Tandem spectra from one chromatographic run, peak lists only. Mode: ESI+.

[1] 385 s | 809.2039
strong (>30%): 102.064 124.076 133.081 177.104
medium (5-30%): 131.064 144.071 146.087 155.092 166.082 168.099 175.088 190.111 199.116 221.128

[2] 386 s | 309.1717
strong (>30%): 107.044 121.057 147.071 164.097
medium (5-30%): 103.048 105.062 127.048 137.083 147.109 148.067 149.051 161.123 185.049 225.128

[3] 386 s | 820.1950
strong (>30%): 102.061 124.073 133.078 177.101
medium (5-30%): 117.084 131.062 146.085 155.090 166.078 168.097 175.084 199.113 221.125 303.152

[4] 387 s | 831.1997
strong (>30%): 102.062 124.073 133.078 146.085 177.101
medium (5-30%): 131.063 144.068 155.089 166.079 168.096 175.086 199.112 221.124 303.151

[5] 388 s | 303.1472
strong (>30%): 243.131
medium (5-30%): 124.066 148.064 166.073 180.087 213.085 214.093 215.102 215.137 228.109 229.114 230.122 244.133 303.147

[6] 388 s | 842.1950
strong (>30%): 102.061 124.071 133.076 177.099
medium (5-30%): 117.083 144.066 146.082 155.087 166.077 168.094 175.084 221.120 265.143 303.148

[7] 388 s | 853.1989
strong (>30%): 102.060 124.071 133.076 177.099
medium (5-30%): 131.060 134.080 144.065 146.082 155.087 166.076 168.094 175.081 199.109 221.121

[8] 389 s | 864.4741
strong (>30%): 102.062 124.074 133.078 146.086 177.102
medium (5-30%): 117.084 144.069 155.089 166.079 168.097 175.088 199.115 221.124 303.155

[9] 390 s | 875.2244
strong (>30%): 124.074 133.078 146.085 177.102
medium (5-30%): 102.063 117.084 131.062 144.069 155.090 166.079 188.091 199.113 221.124 303.155

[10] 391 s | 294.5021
strong (>30%): 107.045 121.060 147.074
medium (5-30%): 96.078 103.048 110.057 120.079 124.068 133.083 134.090 149.053 160.088 180.093 257.187

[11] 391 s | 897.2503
strong (>30%): 102.064 124.075 133.080 177.104
medium (5-30%): 117.086 131.064 144.070 146.087 155.092 166.082 168.100 175.086 188.096 221.130

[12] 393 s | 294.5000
strong (>30%): 107.044 121.059 147.072
medium (5-30%): 103.048 110.054 122.065 124.069 133.081 134.088 149.054 170.074 180.096 191.107 226.123

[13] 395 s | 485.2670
strong (>30%): 124.073 133.078 177.101 180.093
medium (5-30%): 102.063 121.094 131.052 144.068 146.085 152.048 166.075 174.059 185.119 218.086

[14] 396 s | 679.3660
strong (>30%): 102.062 124.072 133.077 144.068 166.078 177.100 188.090
medium (5-30%): 146.084 157.072 168.095 175.075 180.090 221.123 232.114

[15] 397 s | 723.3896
strong (>30%): 102.061 124.072 133.077 146.085 166.078 177.100 180.090
medium (5-30%): 144.066 168.094 188.089 210.102 221.122 232.116 303.153

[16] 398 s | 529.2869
strong (>30%): 102.062 124.070 133.078 146.083 177.100
medium (5-30%): 144.066 167.095 188.090 190.106 196.072 233.051 240.099 301.148 404.145

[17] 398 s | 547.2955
strong (>30%): 124.072 133.077 177.100
medium (5-30%): 102.061 131.059 137.054 144.067 146.085 155.088 166.075 168.098 175.082 180.091 221.121

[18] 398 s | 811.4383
strong (>30%): 102.062 124.073 133.078 144.068 146.084 177.100
medium (5-30%): 134.081 155.089 166.078 168.092 180.094 210.104 221.123 303.151

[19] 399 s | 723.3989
strong (>30%): 102.062 124.074 133.078 146.085 166.080 177.101 309.125
medium (5-30%): 111.066 144.070 180.095 188.093 190.116 221.128 303.151

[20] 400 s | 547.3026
strong (>30%): 102.062 124.071 133.078 144.068 155.089 177.103
medium (5-30%): 137.056 146.083 174.065 180.091 210.104 221.121 545.287 545.308

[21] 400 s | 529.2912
strong (>30%): 102.064 124.072 133.078 146.084 177.100
medium (5-30%): 134.084 144.067 155.090 166.077 174.064 221.130 233.051 303.143 437.224

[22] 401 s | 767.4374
strong (>30%): 124.074 133.081 177.106 368.175
medium (5-30%): 102.066 144.072 146.089 166.082 175.086 180.096 206.071 303.155 308.154 369.175

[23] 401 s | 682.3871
strong (>30%): 102.064 124.075 133.081 177.106 368.174 369.177
medium (5-30%): 144.072 146.087 166.082 180.096 188.097 221.132 308.154 370.178

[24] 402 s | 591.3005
strong (>30%): 102.065 124.076 133.082 177.106 180.095 343.153 344.154 464.121
medium (5-30%): 146.089 166.079 221.129 301.143 303.156 591.299

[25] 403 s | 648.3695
strong (>30%): 102.065 124.075 133.083 146.086 166.082 177.104 180.094 181.097 303.158
medium (5-30%): 144.069 168.099 291.164 301.139 335.122

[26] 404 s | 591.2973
strong (>30%): 133.081 177.105 180.094 301.141 303.157 343.152 344.152
medium (5-30%): 102.065 124.074 146.088 166.081 289.144 464.118 591.296

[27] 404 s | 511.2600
strong (>30%): 363.214 441.222 511.259
medium (5-30%): 107.044 121.059 130.081 164.100 166.080 230.143 232.161 248.155 293.172 364.217 378.190

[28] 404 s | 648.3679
strong (>30%): 102.064 124.075 133.081 146.087 177.105 180.093 238.099 303.157
medium (5-30%): 144.071 166.080 168.098 188.094 523.127 524.131

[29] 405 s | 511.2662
strong (>30%): 293.178 363.218 378.195 441.224 511.265
medium (5-30%): 107.046 121.062 130.082 147.076 164.103 230.147 232.164 289.151 319.228

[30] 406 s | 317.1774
strong (>30%): 257.158
medium (5-30%): 120.077 150.085 213.136 227.112 228.120 229.123 241.136 243.142 244.151 258.160 288.136 315.088 317.176

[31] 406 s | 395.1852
strong (>30%): 229.125 289.146
medium (5-30%): 106.073 107.047 137.057 155.060 158.060 173.071 180.096 271.114 273.117 278.097 290.148 359.072

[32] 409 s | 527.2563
strong (>30%): 166.079 404.154
medium (5-30%): 133.080 146.094 179.064 180.095 205.114 232.160 363.173 368.177 375.116 379.207 380.208 405.159

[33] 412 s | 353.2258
strong (>30%): 105.070 107.084 117.068 159.116 199.144 353.225
medium (5-30%): 131.085 145.099 147.116 175.145 177.121 203.031 237.126 301.212

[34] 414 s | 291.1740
strong (>30%): 137.060 166.087
medium (5-30%): 103.057 106.065 117.073 123.120 125.066 131.088 134.100 151.044 167.092 177.137 213.202 244.095

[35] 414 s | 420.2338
strong (>30%): 166.088 295.148
medium (5-30%): 130.067 180.104 296.150
weak (<5%): 131.070 164.071 167.091 171.120 235.124 277.134 280.125 297.151 385.312

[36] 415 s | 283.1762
strong (>30%): 107.052
medium (5-30%): 108.055 133.068 147.084
weak (<5%): 105.072 121.068 134.073 161.100 189.132

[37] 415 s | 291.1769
strong (>30%): 166.089
medium (5-30%): 106.065 119.087 121.037 124.092 137.064 147.085 165.072 180.110 182.113 187.006 200.104 259.069 273.230

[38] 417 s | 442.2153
strong (>30%): 135.117 166.087 187.148 188.070 189.076 202.084 263.080 313.154 317.128 318.136 442.219
medium (5-30%): 180.106 281.096 297.169

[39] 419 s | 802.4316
strong (>30%): 180.100 303.167 387.189 512.269
medium (5-30%): 124.073 181.103 210.111 304.169 375.191 388.192 389.201 513.276 677.347 678.354

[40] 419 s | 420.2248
strong (>30%): 295.141
medium (5-30%): 130.063 166.084 180.101 296.144
weak (<5%): 159.113 167.089 222.114 235.121 277.133 280.118 294.131 297.147

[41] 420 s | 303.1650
strong (>30%): 149.088 180.097 243.142
medium (5-30%): 98.984 120.037 120.076 124.073 126.087 134.095 199.107 215.139 242.100 245.144 303.163

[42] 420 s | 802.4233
strong (>30%): 180.099 303.164 387.184 388.189 512.266
medium (5-30%): 181.100 301.145 304.169 375.182 389.188 513.268 514.277 677.341 678.342

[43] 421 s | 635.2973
strong (>30%): 345.139
medium (5-30%): 180.097 301.150 303.162 346.141 510.213
weak (<5%): 124.076 166.084 177.106 181.103 289.150 311.134 431.166 511.218

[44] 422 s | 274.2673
strong (>30%): 274.267
medium (5-30%): 102.087 106.084 230.243 256.257 257.262
weak (<5%): 105.067 129.068 143.048 177.085 201.046 209.128 212.234 235.115

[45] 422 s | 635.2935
strong (>30%): 345.137
medium (5-30%): 180.098 303.162 346.139 463.201 510.213 511.222
weak (<5%): 124.074 166.083 181.102 301.152 333.147 343.117 347.145

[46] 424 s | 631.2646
strong (>30%): 166.082 180.098 283.102 285.152 297.120 345.135 462.191
medium (5-30%): 177.108 279.104 286.159 289.151 313.148 444.187 506.186

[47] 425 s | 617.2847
strong (>30%): 148.070 180.096 342.162 490.209 491.216
medium (5-30%): 107.047 166.082 282.140 283.142 301.143 303.162 304.167 324.150 492.218

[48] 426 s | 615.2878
strong (>30%): 180.096 342.160 490.208 491.214
medium (5-30%): 107.048 121.059 148.072 149.053 166.082 181.099 301.143 303.164 324.148 343.160

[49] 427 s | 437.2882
strong (>30%): 204.169 267.199 276.187 339.218
medium (5-30%): 121.059 125.094 139.127 144.080 166.082 205.172 225.127 268.203 277.185 437.290

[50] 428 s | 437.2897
strong (>30%): 121.062 145.096 157.094 159.111 166.083 204.170 213.122 267.200 276.186 309.164 321.206 339.219 340.218 437.292

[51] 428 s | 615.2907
strong (>30%): 180.097 303.160 342.161 490.212
medium (5-30%): 102.062 121.062 147.041 166.079 181.101 301.150 304.168 324.154 343.167 491.215

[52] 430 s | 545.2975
strong (>30%): 180.097 303.161
medium (5-30%): 124.073 134.092 181.099 243.143 255.142 257.157 271.136 297.152 298.159 304.163 366.198 422.233

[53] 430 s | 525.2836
strong (>30%): 144.132 377.237 441.230 525.282
medium (5-30%): 121.063 130.086 159.110 166.077 170.149 219.141 239.210 248.156 267.074 267.195

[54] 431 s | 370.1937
strong (>30%): 132.008 145.025 177.050 264.169 310.176 324.190 370.193
medium (5-30%): 117.032 133.098 146.026 149.055 166.076 178.052 206.187

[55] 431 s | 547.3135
strong (>30%): 180.096 303.161
medium (5-30%): 124.072 134.092 181.100 255.141 257.157 258.158 272.140 297.151 298.157 420.220 422.228
weak (<5%): 304.163

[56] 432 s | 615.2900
strong (>30%): 180.097 303.161 342.160 490.209 491.213
medium (5-30%): 121.061 124.072 149.056 181.099 282.141 304.164 324.150 343.161 492.216

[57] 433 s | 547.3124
strong (>30%): 180.096 303.161
medium (5-30%): 124.072 134.092 181.100 243.141 255.139 257.157 297.151 298.158 304.161 422.231 423.234
weak (<5%): 164.065

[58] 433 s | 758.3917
strong (>30%): 180.096 303.161 343.154 344.162 468.235
medium (5-30%): 124.072 166.083 181.100 304.165 345.166 469.238 470.244 633.312 634.311

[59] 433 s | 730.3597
strong (>30%): 180.097 303.162 315.124 316.131 440.206
medium (5-30%): 166.084 181.101 271.135 304.167 317.138 441.204 480.190 605.278 606.286

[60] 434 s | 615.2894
strong (>30%): 180.097 342.160 490.209 491.211
medium (5-30%): 121.062 149.055 181.100 282.140 303.161 304.164 324.149 343.163 472.198 492.213

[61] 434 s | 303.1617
strong (>30%): 121.083 124.072 180.097
medium (5-30%): 99.889 119.086 120.076 138.091 156.089 171.112 181.099 187.149 189.155 221.137 243.137

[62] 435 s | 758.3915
strong (>30%): 180.097 303.162 343.155 344.162 468.234
medium (5-30%): 124.074 181.099 304.163 331.155 345.164 469.236 470.244 633.312 634.313

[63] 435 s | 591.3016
strong (>30%): 180.096 303.160
medium (5-30%): 124.072 181.101 301.144 302.148 304.166 343.154 344.161 345.163 468.234 591.299
weak (<5%): 430.199 466.221

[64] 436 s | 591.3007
strong (>30%): 180.096
medium (5-30%): 124.071 181.100 301.145 303.160 343.154 344.157 468.233
weak (<5%): 302.150 304.162 345.161 466.214 589.273 589.339

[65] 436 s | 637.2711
strong (>30%): 202.078 325.142
medium (5-30%): 146.052 180.097 203.081 301.149 303.161 326.148 327.158 345.134 346.143 347.155 413.164 635.396

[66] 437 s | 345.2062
strong (>30%): 240.226
medium (5-30%): 133.063 157.094 161.069 180.097 183.169 193.070 206.066 218.079 219.073 241.229 285.189 287.199 345.205

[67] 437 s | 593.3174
strong (>30%): 180.097 303.162
medium (5-30%): 124.072 181.099 304.164 343.155 344.161 468.236
weak (<5%): 469.238

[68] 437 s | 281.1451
strong (>30%): 107.044 133.060 147.076 187.106
medium (5-30%): 105.067 121.061 132.057 134.064 145.058 148.073 161.090 173.088 195.130 238.153

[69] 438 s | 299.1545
strong (>30%): 107.046 133.061 147.075
medium (5-30%): 105.067 108.049 121.061 131.069 134.064 145.061 154.071 166.081 173.089 180.096 187.106

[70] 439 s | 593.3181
strong (>30%): 180.098 303.162
medium (5-30%): 124.072 181.099 304.164 343.154 344.161 468.234
weak (<5%): 164.065 345.163 469.237

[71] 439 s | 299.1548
strong (>30%): 107.046 131.069 133.061 147.075 154.070 166.080 180.096
medium (5-30%): 105.066 106.063 110.057 125.079 132.074 145.060 164.064

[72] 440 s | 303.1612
strong (>30%): 95.084 105.068 119.081 121.082 138.085 165.157 180.095 189.159
medium (5-30%): 107.086 109.098 120.074 124.071 133.098 147.112

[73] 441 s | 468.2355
strong (>30%): 145.099 151.115 166.080 180.096 181.095 343.157 344.164
medium (5-30%): 133.063 136.067 187.145 201.154 206.076 329.102 365.125

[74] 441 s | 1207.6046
strong (>30%): 615.297 616.300
medium (5-30%): 313.142 325.142 617.299
weak (<5%): 202.078 303.161 314.143 326.143 490.211

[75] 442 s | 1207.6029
strong (>30%): 313.143 615.297 616.301
medium (5-30%): 314.146 325.143 617.302
weak (<5%): 155.065 202.077 303.164 326.144 490.221 613.283 615.439 618.306

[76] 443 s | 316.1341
strong (>30%): 107.046 108.048 121.062 122.063 180.097 204.029 206.043 222.035 240.044
medium (5-30%): 120.078 133.061 148.075 166.081 185.126

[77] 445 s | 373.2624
strong (>30%): 145.097 199.142 355.251
medium (5-30%): 105.067 131.083 133.096 147.111 157.097 159.112 161.125 201.156 213.158 261.174 356.256

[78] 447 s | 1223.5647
strong (>30%): 631.261 632.266
medium (5-30%): 347.117 508.194 633.264 1223.568
weak (<5%): 155.062 303.163 329.108 365.130 452.171 468.235 506.177 509.207

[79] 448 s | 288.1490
strong (>30%): 135.040 288.151
medium (5-30%): 136.042 138.087 139.088 161.055 166.083 175.072
weak (<5%): 112.071 117.062 131.040 153.109 166.118 166.209

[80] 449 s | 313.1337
strong (>30%): 107.046 121.061 149.055
medium (5-30%): 103.051 122.064 147.075 150.060
weak (<5%): 91.051 93.068 108.049

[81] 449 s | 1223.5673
strong (>30%): 631.261 632.262
medium (5-30%): 155.065 506.178 508.196 633.268 1223.564
weak (<5%): 173.074 180.097 303.163 329.100 347.113 365.125 509.203

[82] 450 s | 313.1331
strong (>30%): 107.046 121.062 149.055
medium (5-30%): 91.050 103.052 122.065 147.076
weak (<5%): 93.068 104.053 108.049 149.082 150.058

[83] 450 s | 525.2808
strong (>30%): 147.076 218.146 366.195 367.197 377.231 380.209 525.281
medium (5-30%): 107.048 121.060 149.055 219.151 232.162 331.226 378.233

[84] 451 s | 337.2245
strong (>30%): 180.095
medium (5-30%): 120.077 138.095 147.042 166.080 181.098 196.052 204.024 206.035 222.038 224.048 240.047 329.105 337.220

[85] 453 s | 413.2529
strong (>30%): 413.254
medium (5-30%): 131.082 135.113 145.089 149.131 157.095 159.111 161.125 175.143 177.124 180.096 271.206 357.265 395.195

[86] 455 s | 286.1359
strong (>30%): 135.040 143.045 201.049
medium (5-30%): 115.051 159.039 171.039 173.053 202.052 286.136
weak (<5%): 116.056 117.067 136.045 150.088 151.094

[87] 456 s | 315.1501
strong (>30%): 107.047 121.061 149.055
medium (5-30%): 91.051 103.051 108.051 122.065 131.049 147.079 148.081 150.060 180.096 184.067 256.065

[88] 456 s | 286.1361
strong (>30%): 135.040 201.049
medium (5-30%): 115.051 143.045 159.038 171.039 173.054 202.052 286.136
weak (<5%): 112.072 116.055 144.048 151.095 172.043

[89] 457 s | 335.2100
strong (>30%): 180.097
medium (5-30%): 121.063 121.100 124.071 137.057 149.124 181.095 204.031 222.037 240.049 258.060 329.115 330.113 335.208

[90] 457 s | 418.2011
strong (>30%): 130.061 289.147 294.126 295.132 301.145
medium (5-30%): 107.083 119.080 131.067 131.083 161.129 175.138 215.175 229.126 233.116

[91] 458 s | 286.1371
strong (>30%): 201.049
medium (5-30%): 115.052 135.040 143.045 159.039 171.039 173.054 202.052 286.136
weak (<5%): 116.054 136.044 144.048 151.095 172.042

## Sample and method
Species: Homo sapiens
Instrument: maXis
Study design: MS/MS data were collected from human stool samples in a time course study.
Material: stool
Method: maXis instrument, MS/MS
Study: Human Stool Study from Human Stool
